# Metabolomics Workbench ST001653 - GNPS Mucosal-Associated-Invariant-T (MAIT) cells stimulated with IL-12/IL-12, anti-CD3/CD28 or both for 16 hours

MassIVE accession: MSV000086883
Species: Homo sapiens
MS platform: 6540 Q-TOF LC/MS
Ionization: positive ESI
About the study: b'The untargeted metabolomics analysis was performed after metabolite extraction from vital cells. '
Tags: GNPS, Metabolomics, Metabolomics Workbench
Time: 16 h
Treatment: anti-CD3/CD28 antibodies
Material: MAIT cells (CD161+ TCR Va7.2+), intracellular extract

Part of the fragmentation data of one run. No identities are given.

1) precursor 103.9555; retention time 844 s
- 60.0432 (1.000)
- 65.9412 (0.524)
- 60.0818 (0.056)
- 65.9643 (0.035)

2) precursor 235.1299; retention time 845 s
- 93.0458 (1.000)
- 109.0993 (0.762)
- 158.0708 (0.676)
- 118.9187 (0.590)
- 113.9394 (0.142)
- 216.8785 (0.138)
- 106.0314 (0.119)
- 189.0429 (0.062)
- 93.0918 (0.060)
- 109.1484 (0.047)

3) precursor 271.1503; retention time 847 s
- 112.9003 (1.000)
- 199.8910 (0.508)
- 101.0589 (0.453)
- 255.8702 (0.334)
- 79.0522 (0.305)
- 201.1613 (0.282)
- 271.1487 (0.281)
- 62.9805 (0.280)
- 165.0871 (0.278)
- 187.9537 (0.233)

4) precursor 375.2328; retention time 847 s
- 375.2314 (1.000)
- 331.8477 (0.218)
- 218.8784 (0.124)
- 256.8578 (0.118)
- 189.0394 (0.096)
- 359.1456 (0.074)
- 82.9433 (0.065)
- 276.7531 (0.053)
- 246.2721 (0.051)
- 229.0655 (0.021)

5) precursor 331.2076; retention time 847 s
- 331.2077 (1.000)
- 69.0694 (0.885)
- 87.9807 (0.769)
- 159.0612 (0.761)
- 185.0815 (0.684)
- 268.8715 (0.653)
- 270.1801 (0.432)
- 64.9747 (0.431)
- 183.0668 (0.313)
- 250.8782 (0.260)

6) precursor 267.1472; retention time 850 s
- 161.0929 (1.000)
- 183.0714 (0.735)
- 209.0731 (0.458)
- 250.9057 (0.396)
- 90.9755 (0.346)
- 212.2322 (0.343)
- 256.7927 (0.299)
- 71.0482 (0.236)
- 169.0472 (0.181)
- 237.1126 (0.078)

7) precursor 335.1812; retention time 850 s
- 335.1823 (1.000)
- 193.0816 (0.400)
- 258.9089 (0.277)
- 237.0713 (0.249)
- 122.0595 (0.180)
- 190.8940 (0.176)
- 112.0438 (0.164)
- 271.1176 (0.132)
- 317.1326 (0.131)
- 165.8307 (0.121)

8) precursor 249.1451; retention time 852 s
- 191.0676 (1.000)
- 193.0711 (0.823)
- 106.0643 (0.727)
- 193.1053 (0.581)
- 187.1341 (0.400)
- 129.0032 (0.301)
- 216.8256 (0.268)
- 120.0639 (0.267)
- 131.0889 (0.125)
- 115.1422 (0.124)

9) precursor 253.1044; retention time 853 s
- 86.0973 (1.000)
- 84.9580 (0.872)
- 253.1037 (0.513)
- 141.0198 (0.511)
- 84.0782 (0.434)
- 212.0646 (0.411)
- 117.0681 (0.408)
- 144.9287 (0.381)
- 140.9148 (0.322)
- 139.0859 (0.270)

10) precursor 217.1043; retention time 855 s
- 87.0623 (1.000)
- 86.9745 (0.802)
- 136.9315 (0.732)
- 200.2007 (0.638)
- 80.9479 (0.602)
- 217.1040 (0.577)
- 82.9433 (0.470)
- 136.9687 (0.269)
- 72.9350 (0.154)
- 201.0998 (0.072)

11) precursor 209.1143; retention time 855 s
- 137.0590 (1.000)
- 131.0836 (0.717)
- 79.0543 (0.506)
- 149.9946 (0.361)
- 134.8802 (0.310)
- 182.9764 (0.220)
- 200.9417 (0.171)
- 176.0919 (0.100)

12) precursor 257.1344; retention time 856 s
- 137.0559 (1.000)
- 160.1090 (0.872)
- 152.9941 (0.836)
- 232.8911 (0.715)
- 97.0641 (0.517)
- 123.0394 (0.441)
- 98.0700 (0.433)
- 241.0073 (0.416)
- 95.0836 (0.318)
- 195.8845 (0.249)
